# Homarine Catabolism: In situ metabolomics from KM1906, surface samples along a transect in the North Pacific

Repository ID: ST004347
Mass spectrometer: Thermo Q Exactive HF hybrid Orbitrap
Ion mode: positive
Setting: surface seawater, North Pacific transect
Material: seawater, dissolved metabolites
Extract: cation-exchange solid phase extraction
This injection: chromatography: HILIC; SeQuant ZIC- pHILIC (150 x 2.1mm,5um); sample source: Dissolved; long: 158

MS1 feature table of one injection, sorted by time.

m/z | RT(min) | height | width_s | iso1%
295.058 | 7.81 | 2.6e4 | 17 | -
430.024 | 7.81 | 1.7e4 | 22 | -
89.060 | 7.81 | 1.5e4 | 7 | -
77.039 | 7.82 | 2.6e4 | 48 | -
209.119 | 7.82 | 2.0e4 | 18 | -
93.138 | 7.82 | 1.9e4 | 24 | -
117.111 | 7.82 | 1.8e4 | 8 | -
114.105 | 7.82 | 1.6e4 | 6 | -
171.102 | 7.82 | 1.5e4 | 9 | -
167.056 | 7.84 | 2.5e4 | 18 | -
319.055 | 7.84 | 1.5e4 | 22 | -
445.165 | 7.86 | 2.3e4 | 31 | -
252.080 | 7.86 | 1.9e4 | 19 | -
402.885 | 7.86 | 1.8e4 | 23 | -
185.154 | 7.86 | 1.8e4 | 10 | -
227.272 | 7.86 | 1.6e4 | 5 | -
138.137 | 7.87 | 2.4e4 | 21 | -
141.034 | 7.89 | 3.3e4 | 20 | -
234.134 | 7.89 | 1.7e4 | 40 | -
211.169 | 7.89 | 1.4e4 | 12 | -
162.110 | 7.90 | 2.8e4 | 17 | -
230.098 | 7.90 | 2.6e4 | 17 | -
289.248 | 7.90 | 2.0e4 | 48 | -
115.046 | 7.90 | 1.8e4 | 18 | -
196.080 | 7.90 | 1.6e4 | 24 | -
154.086 | 7.90 | 1.4e4 | 25 | -
165.139 | 7.90 | 1.4e4 | 15 | -
194.997 | 7.92 | 1.9e4 | 14 | -
102.067 | 7.92 | 1.8e4 | 77 | -
154.059 | 7.93 | 1.5e4 | 17 | -
278.211 | 7.93 | 1.5e4 | 27 | -
226.211 | 7.93 | 1.4e4 | 14 | -
262.144 | 7.95 | 2.4e4 | 21 | -
192.092 | 7.95 | 1.8e4 | 14 | -
318.028 | 7.95 | 1.6e4 | 17 | -
93.070 | 7.95 | 1.6e4 | 20 | -
360.180 | 7.96 | 2.3e4 | 192 | -
397.916 | 7.96 | 2.1e4 | 26 | -
222.950 | 7.96 | 1.8e4 | 8 | -
137.107 | 7.96 | 1.6e4 | 9 | -
250.051 | 7.98 | 6.1e4 | 201 | -
139.058 | 7.98 | 2.8e4 | 14 | -
141.955 | 7.98 | 1.6e4 | 7 | -
536.166 | 8.00 | 2.6e4 | 90 | -
378.862 | 8.00 | 2.3e4 | 31 | -
153.127 | 8.00 | 1.7e4 | 19 | -
324.217 | 8.00 | 1.7e4 | 27 | -
136.062 | 8.00 | 1.5e4 | 15 | -
150.128 | 8.00 | 1.4e4 | 21 | -
479.865 | 8.01 | 1.6e4 | 23 | -
188.027 | 8.01 | 1.6e4 | 23 | -
242.223 | 8.03 | 1.7e4 | 30 | -
473.897 | 8.03 | 1.6e4 | 22 | -
185.154 | 8.03 | 1.5e4 | 20 | -
371.327 | 8.04 | 1.6e4 | 21 | -
168.946 | 8.06 | 2.7e4 | 39 | -
188.032 | 8.06 | 2.1e4 | 92 | -
106.075 | 8.06 | 2.0e4 | 7 | -
356.279 | 8.06 | 1.7e4 | 7 | -
168.158 | 8.07 | 1.9e4 | 5 | -
122.071 | 8.09 | 1.7e4 | 21 | -
130.123 | 8.09 | 1.6e4 | 15 | -
396.395 | 8.10 | 1.6e4 | 14 | -
207.049 | 8.12 | 2.9e4 | 14 | -
163.050 | 8.12 | 2.8e4 | 17 | -
266.100 | 8.12 | 1.6e4 | 21 | -
129.077 | 8.12 | 1.4e4 | 12 | -
117.139 | 8.14 | 2.4e4 | 47 | -
313.176 | 8.14 | 1.9e4 | 35 | -
133.105 | 8.14 | 1.6e4 | 24 | -
195.138 | 8.14 | 1.5e4 | 7 | -
144.077 | 8.15 | 1.6e4 | 44 | -
145.986 | 8.15 | 1.5e4 | 11 | -
191.111 | 8.17 | 6.3e4 | 149 | -
71.050 | 8.17 | 2.0e4 | 77 | -
131.045 | 8.17 | 1.8e4 | 16 | -
504.794 | 8.17 | 1.7e4 | 5 | -
183.102 | 8.17 | 1.5e4 | 52 | -
356.279 | 8.17 | 1.5e4 | 7 | -
185.067 | 8.18 | 6.3e4 | 19 | -
176.092 | 8.18 | 1.9e4 | 23 | -
164.107 | 8.20 | 2.2e4 | 10 | -
340.348 | 8.20 | 2.0e4 | 35 | -
208.169 | 8.20 | 1.8e4 | 6 | -
475.893 | 8.20 | 1.7e4 | 28 | -
92.071 | 8.20 | 1.6e4 | 6 | -
142.869 | 8.20 | 1.6e4 | 13 | -
174.994 | 8.20 | 1.5e4 | 17 | -
149.971 | 8.21 | 2.2e4 | 7 | -
142.080 | 8.21 | 2.0e4 | 23 | -
109.065 | 8.21 | 2.0e4 | 88 | -
165.139 | 8.21 | 1.9e4 | 8 | -
439.891 | 8.21 | 1.8e4 | 12 | -
101.116 | 8.21 | 1.6e4 | 9 | -
335.986 | 8.23 | 3.6e4 | 17 | -
165.924 | 8.23 | 2.8e4 | 19 | -
318.939 | 8.23 | 2.0e4 | 11 | -
680.481 | 8.23 | 1.9e4 | 52 | -
140.871 | 8.23 | 1.7e4 | 11 | -
473.897 | 8.23 | 1.5e4 | 10 | -
264.160 | 8.23 | 1.4e4 | 8 | -
337.983 | 8.24 | 4.8e4 | 19 | -
143.082 | 8.24 | 3.4e4 | 19 | -
148.039 | 8.24 | 2.3e4 | 98 | -
155.118 | 8.24 | 1.9e4 | 47 | -
147.973 | 8.24 | 1.9e4 | 12 | -
399.109 | 8.26 | 3.8e4 | 45 | -
87.064 | 8.26 | 1.9e4 | 19 | -
422.845 | 8.26 | 1.6e4 | 8 | -
284.295 | 8.28 | 1.7e4 | 27 | -
145.986 | 8.28 | 1.4e4 | 6 | -
167.922 | 8.29 | 3.2e4 | 16 | -
114.066 | 8.29 | 1.9e4 | 18 | -
105.070 | 8.29 | 1.7e4 | 24 | -
128.071 | 8.29 | 1.4e4 | 22 | -
96.056 | 8.31 | 6.3e4 | 13 | -
120.056 | 8.31 | 5.1e4 | 19 | -
85.051 | 8.31 | 4.8e4 | 11 | -
69.045 | 8.31 | 3.8e4 | 19 | -
123.055 | 8.31 | 2.9e4 | 19 | -
84.056 | 8.31 | 2.9e4 | 27 | -
318.028 | 8.31 | 2.2e4 | 8 | -
136.062 | 8.31 | 2.2e4 | 21 | -
84.081 | 8.31 | 2.2e4 | 12 | -
106.065 | 8.31 | 2.1e4 | 21 | -
73.040 | 8.31 | 1.9e4 | 27 | -
120.081 | 8.31 | 1.7e4 | 17 | -
243.055 | 8.31 | 1.6e4 | 32 | -
129.077 | 8.31 | 1.6e4 | 20 | -
141.955 | 8.31 | 1.5e4 | 8 | -
142.004 | 8.32 | 2.0e4 | 64 | -
153.077 | 8.32 | 2.0e4 | 19 | -
227.273 | 8.32 | 1.9e4 | 23 | -
179.064 | 8.32 | 1.8e4 | 58 | -
210.930 | 8.32 | 1.5e4 | 39 | -
73.065 | 8.34 | 2.0e4 | 199 | -
134.081 | 8.35 | 2.7e4 | 24 | -
113.046 | 8.35 | 2.3e4 | 15 | -
244.264 | 8.35 | 1.9e4 | 40 | -
117.066 | 8.35 | 1.8e4 | 33 | -
129.102 | 8.35 | 1.8e4 | 47 | -
209.154 | 8.35 | 1.6e4 | 13 | -
71.069 | 8.35 | 1.5e4 | 20 | -
258.117 | 8.35 | 1.4e4 | 16 | -
189.123 | 8.35 | 1.4e4 | 15 | -
111.056 | 8.37 | 5.5e4 | 22 | -
144.081 | 8.37 | 2.2e4 | 44 | -
222.112 | 8.37 | 2.2e4 | 36 | -
196.080 | 8.37 | 1.8e4 | 15 | -
226.211 | 8.37 | 1.6e4 | 24 | -
128.144 | 8.37 | 1.5e4 | 6 | -
211.097 | 8.38 | 1.6e4 | 34 | -
166.050 | 8.41 | 3.8e4 | 88 | -
121.101 | 8.41 | 1.8e4 | 6 | -
126.074 | 8.41 | 1.7e4 | 41 | -
138.066 | 8.43 | 3.4e4 | 67 | -
162.112 | 8.43 | 2.8e4 | 17 | -
107.049 | 8.43 | 2.7e4 | 39 | -
149.117 | 8.43 | 2.5e4 | 61 | -
151.097 | 8.43 | 2.1e4 | 22 | -
114.055 | 8.43 | 1.8e4 | 22 | -
180.982 | 8.43 | 1.5e4 | 11 | -
200.112 | 8.45 | 6.1e4 | 19 | -
77.039 | 8.45 | 2.7e4 | 14 | -
144.063 | 8.45 | 2.5e4 | 12 | -
145.986 | 8.45 | 1.8e4 | 13 | -
164.971 | 8.45 | 1.7e4 | 56 | -
138.028 | 8.45 | 1.7e4 | 12 | -
142.080 | 8.45 | 1.5e4 | 12 | -
164.107 | 8.45 | 1.5e4 | 5 | -
402.884 | 8.46 | 2.1e4 | 63 | -
186.149 | 8.46 | 1.9e4 | 28 | -
218.062 | 8.46 | 1.8e4 | 12 | -
93.070 | 8.46 | 1.7e4 | 22 | -
82.066 | 8.46 | 1.6e4 | 19 | -
261.143 | 8.46 | 1.6e4 | 44 | -
304.175 | 8.46 | 1.5e4 | 20 | -
129.091 | 8.46 | 1.5e4 | 5 | -
153.127 | 8.46 | 1.5e4 | 18 | -
154.057 | 8.48 | 2.8e4 | 17 | -
212.165 | 8.48 | 1.9e4 | 51 | -
142.086 | 8.48 | 1.9e4 | 8 | -
154.086 | 8.48 | 1.8e4 | 18 | -
200.058 | 8.48 | 1.7e4 | 15 | -
126.091 | 8.49 | 1.8e4 | 48 | -
174.039 | 8.49 | 1.5e4 | 8 | -
122.035 | 8.51 | 4.7e4 | 19 | -
152.057 | 8.51 | 4.2e4 | 22 | -
193.010 | 8.51 | 2.0e4 | 19 | -
165.139 | 8.51 | 1.7e4 | 14 | -
259.169 | 8.51 | 1.7e4 | 8 | -
115.087 | 8.51 | 1.6e4 | 33 | -
212.212 | 8.52 | 3.0e4 | 124 | -
196.080 | 8.52 | 1.6e4 | 24 | -
228.207 | 8.52 | 1.5e4 | 12 | -
416.373 | 8.52 | 1.4e4 | 6 | -
227.271 | 8.54 | 2.1e4 | 16 | -
141.983 | 8.54 | 1.9e4 | 114 | -
390.964 | 8.54 | 1.7e4 | 9 | -
156.051 | 8.54 | 1.7e4 | 19 | -
123.028 | 8.55 | 4.2e4 | 19 | -
185.154 | 8.55 | 1.5e4 | 30 | -
108.045 | 8.55 | 1.4e4 | 7 | -
234.134 | 8.57 | 1.6e4 | 33 | -
140.034 | 8.58 | 3.2e4 | 26 | -
77.039 | 8.58 | 2.5e4 | 11 | -
78.956 | 8.58 | 1.8e4 | 40 | -
222.950 | 8.58 | 1.5e4 | 34 | -
506.040 | 8.58 | 1.5e4 | 9 | -
218.211 | 8.58 | 1.5e4 | 14 | -
240.918 | 8.60 | 3.6e4 | 37 | -
125.130 | 8.60 | 3.5e4 | 13 | -
148.097 | 8.60 | 2.4e4 | 31 | -
314.147 | 8.60 | 2.3e4 | 8 | -
188.128 | 8.60 | 1.8e4 | 33 | -
236.149 | 8.60 | 1.8e4 | 7 | -
180.102 | 8.62 | 2.2e4 | 42 | -
127.112 | 8.62 | 2.0e4 | 46 | -
116.053 | 8.62 | 1.7e4 | 23 | -
129.066 | 8.62 | 1.7e4 | 16 | -
208.181 | 8.62 | 1.6e4 | 12 | -
97.065 | 8.63 | 2.2e4 | 116 | -
122.071 | 8.63 | 2.0e4 | 28 | -
198.128 | 8.63 | 1.6e4 | 14 | -
170.118 | 8.63 | 1.5e4 | 28 | -
145.097 | 8.65 | 2.0e4 | 25 | -
188.948 | 8.65 | 1.6e4 | 9 | -
165.058 | 8.65 | 1.6e4 | 10 | -
313.176 | 8.66 | 1.8e4 | 36 | -
167.056 | 8.66 | 1.6e4 | 13 | -
212.033 | 8.68 | 3.7e4 | 37 | -
256.059 | 8.68 | 3.3e4 | 19 | -
170.100 | 8.68 | 2.7e4 | 14 | -
98.060 | 8.68 | 1.9e4 | 61 | -
188.027 | 8.68 | 1.9e4 | 28 | -
170.154 | 8.68 | 1.9e4 | 34 | -
210.930 | 8.68 | 1.6e4 | 22 | -
132.066 | 8.68 | 1.5e4 | 6 | -
127.140 | 8.69 | 2.6e4 | 16 | -
280.900 | 8.69 | 1.7e4 | 31 | -
133.105 | 8.69 | 1.6e4 | 13 | -
318.028 | 8.69 | 1.5e4 | 33 | -
160.097 | 8.71 | 2.8e4 | 22 | -
166.086 | 8.71 | 2.0e4 | 29 | -
286.117 | 8.71 | 1.4e4 | 7 | -
318.939 | 8.71 | 1.4e4 | 15 | -
430.024 | 8.72 | 2.0e4 | 27 | -
127.050 | 8.74 | 3.4e4 | 20 | -
556.842 | 8.74 | 2.7e4 | 95 | -
117.102 | 8.74 | 2.5e4 | 17 | -
493.327 | 8.74 | 1.5e4 | 7 | -
229.199 | 8.74 | 1.4e4 | 8 | -
262.144 | 8.74 | 1.4e4 | 8 | -
154.050 | 8.75 | 2.2e4 | 36 | -
390.964 | 8.75 | 2.1e4 | 9 | -
108.045 | 8.75 | 1.4e4 | 7 | -
68.050 | 8.77 | 1.8e4 | 62 | -
154.086 | 8.77 | 1.8e4 | 16 | -
161.092 | 8.77 | 1.6e4 | 21 | -
479.865 | 8.79 | 2.2e4 | 24 | -
137.984 | 8.79 | 1.9e4 | 27 | -
209.154 | 8.79 | 1.6e4 | 14 | -
124.100 | 8.79 | 1.5e4 | 6 | -
126.074 | 8.79 | 1.5e4 | 8 | -
278.211 | 8.79 | 1.4e4 | 6 | -
136.062 | 8.80 | 1.5e4 | 19 | -
161.983 | 8.80 | 1.4e4 | 19 | -
206.140 | 8.82 | 3.6e4 | 107 | -
224.992 | 8.82 | 1.7e4 | 16 | -
138.973 | 8.83 | 4.0e4 | 17 | -
395.053 | 8.83 | 2.3e4 | 11 | -
234.918 | 8.83 | 2.3e4 | 36 | -
166.975 | 8.83 | 1.9e4 | 32 | -
213.094 | 8.83 | 1.9e4 | 93 | -
252.144 | 8.83 | 1.8e4 | 11 | -
438.829 | 8.83 | 1.6e4 | 33 | -
416.847 | 8.85 | 3.1e4 | 42 | -
338.870 | 8.85 | 2.7e4 | 14 | -
205.947 | 8.85 | 1.7e4 | 11 | -
356.279 | 8.85 | 1.7e4 | 36 | -
100.040 | 8.86 | 3.5e4 | 23 | -
168.946 | 8.86 | 2.9e4 | 38 | -
123.117 | 8.86 | 2.0e4 | 7 | -
227.200 | 8.86 | 1.7e4 | 16 | -
227.269 | 8.86 | 1.7e4 | 24 | -
235.081 | 8.88 | 6.1e4 | 106 | -
186.953 | 8.88 | 3.6e4 | 227 | -
378.862 | 8.88 | 3.1e4 | 25 | -
266.100 | 8.88 | 2.2e4 | 30 | -
194.103 | 8.88 | 1.8e4 | 10 | -
171.102 | 8.88 | 1.6e4 | 7 | -
318.939 | 8.89 | 1.7e4 | 13 | -
102.067 | 8.89 | 1.5e4 | 26 | -
148.087 | 8.91 | 1.5e4 | 8 | -
300.885 | 8.93 | 3.7e4 | 44 | -
316.188 | 8.93 | 3.5e4 | 45 | -
279.903 | 8.93 | 2.0e4 | 51 | -
186.149 | 8.93 | 2.0e4 | 9 | -
358.877 | 8.93 | 1.8e4 | 9 | -
153.077 | 8.93 | 1.8e4 | 20 | -
224.128 | 8.94 | 2.5e4 | 18 | -
185.117 | 8.94 | 2.0e4 | 17 | -
244.264 | 8.94 | 1.6e4 | 16 | -
118.050 | 8.94 | 1.5e4 | 12 | -
390.964 | 8.94 | 1.5e4 | 23 | -
115.087 | 8.94 | 1.5e4 | 23 | -
266.181 | 8.94 | 1.4e4 | 30 | -
211.097 | 8.96 | 1.6e4 | 49 | -
239.065 | 8.97 | 1.4e4 | 6 | -
213.185 | 8.99 | 1.8e4 | 11 | -
284.295 | 8.99 | 1.7e4 | 32 | -
392.960 | 8.99 | 1.6e4 | 20 | -
249.185 | 8.99 | 1.5e4 | 15 | -
355.935 | 9.00 | 1.7e4 | 9 | -
159.065 | 9.00 | 1.6e4 | 16 | -
708.511 | 9.00 | 1.5e4 | 23 | -
168.158 | 9.00 | 1.4e4 | 33 | -
174.113 | 9.02 | 1.9e4 | 90 | -
143.107 | 9.02 | 1.8e4 | 33 | -
243.055 | 9.02 | 1.6e4 | 7 | -
230.175 | 9.02 | 1.4e4 | 51 | -
241.003 | 9.02 | 1.4e4 | 20 | -
185.165 | 9.02 | 1.4e4 | 22 | -
125.082 | 9.03 | 2.2e4 | 89 | -
101.035 | 9.03 | 2.0e4 | 26 | -
252.144 | 9.03 | 1.7e4 | 11 | -
216.159 | 9.03 | 1.7e4 | 42 | -
196.080 | 9.03 | 1.4e4 | 14 | -
282.030 | 9.05 | 1.6e4 | 11 | -
332.186 | 9.05 | 1.6e4 | 25 | -
172.133 | 9.05 | 1.4e4 | 9 | -
211.108 | 9.07 | 1.7e4 | 34 | -
230.065 | 9.07 | 1.5e4 | 37 | -
179.064 | 9.07 | 1.5e4 | 22 | -
195.138 | 9.07 | 1.4e4 | 7 | -
117.074 | 9.08 | 2.2e4 | 20 | -
680.481 | 9.08 | 1.7e4 | 12 | -
120.096 | 9.08 | 1.4e4 | 7 | -
237.936 | 9.10 | 6.1e4 | 15 | -
373.095 | 9.10 | 3.0e4 | 15 | -
234.133 | 9.10 | 1.8e4 | 6 | -
574.853 | 9.10 | 1.7e4 | 13 | -
105.068 | 9.10 | 1.7e4 | 94 | -
164.107 | 9.10 | 1.5e4 | 26 | -
134.097 | 9.10 | 1.5e4 | 15 | -
152.071 | 9.11 | 3.9e4 | 28 | -
76.103 | 9.11 | 3.1e4 | 17 | -
456.883 | 9.11 | 2.1e4 | 34 | -
150.091 | 9.11 | 2.0e4 | 16 | -
82.066 | 9.11 | 1.6e4 | 30 | -
202.144 | 9.11 | 1.5e4 | 17 | -
205.993 | 9.13 | 2.5e4 | 21 | -
138.907 | 9.14 | 4.9e4 | 22 | -
107.061 | 9.14 | 4.4e4 | 9 | -
144.081 | 9.14 | 3.1e4 | 15 | -
632.812 | 9.14 | 2.1e4 | 7 | -
84.081 | 9.14 | 2.1e4 | 22 | -
418.153 | 9.14 | 2.0e4 | 14 | -
147.076 | 9.14 | 1.6e4 | 13 | -
155.118 | 9.14 | 1.6e4 | 26 | -
145.097 | 9.14 | 1.5e4 | 22 | -
124.100 | 9.14 | 1.4e4 | 11 | -
85.051 | 9.16 | 6.1e4 | 10 | -
120.056 | 9.16 | 5.7e4 | 7 | -
84.056 | 9.16 | 4.5e4 | 10 | -
458.846 | 9.16 | 2.7e4 | 29 | -
183.102 | 9.16 | 1.9e4 | 65 | -
60.058 | 9.17 | 5.0e4 | 116 | -
96.922 | 9.17 | 3.9e4 | 23 | -
73.040 | 9.17 | 2.5e4 | 27 | -
186.197 | 9.17 | 2.4e4 | 9 | -
136.062 | 9.17 | 2.2e4 | 34 | -
201.092 | 9.17 | 1.9e4 | 10 | -
135.067 | 9.17 | 1.8e4 | 6 | -
185.154 | 9.17 | 1.7e4 | 43 | -
200.859 | 9.17 | 1.5e4 | 20 | -
349.994 | 9.19 | 5.2e4 | 25 | -
69.045 | 9.19 | 4.8e4 | 15 | -
195.121 | 9.19 | 3.4e4 | 38 | -
156.984 | 9.19 | 2.4e4 | 21 | -
258.818 | 9.19 | 1.8e4 | 14 | -
169.086 | 9.19 | 1.5e4 | 8 | -
314.779 | 9.19 | 1.5e4 | 11 | -
148.034 | 9.21 | 5.2e4 | 20 | -
244.118 | 9.21 | 5.0e4 | 39 | -
226.107 | 9.21 | 4.7e4 | 33 | -
77.039 | 9.21 | 3.4e4 | 40 | -
256.821 | 9.21 | 2.9e4 | 17 | -
520.355 | 9.21 | 2.6e4 | 20 | -
409.950 | 9.21 | 2.4e4 | 24 | -
106.052 | 9.21 | 2.0e4 | 13 | -
340.348 | 9.21 | 2.0e4 | 66 | -
229.199 | 9.21 | 1.6e4 | 19 | -
126.091 | 9.21 | 1.6e4 | 48 | -
124.112 | 9.21 | 1.6e4 | 18 | -
324.217 | 9.21 | 1.5e4 | 38 | -
130.065 | 9.21 | 1.4e4 | 24 | -
185.117 | 9.21 | 1.4e4 | 15 | -
196.865 | 9.22 | 4.1e4 | 21 | -
198.862 | 9.22 | 3.3e4 | 22 | -
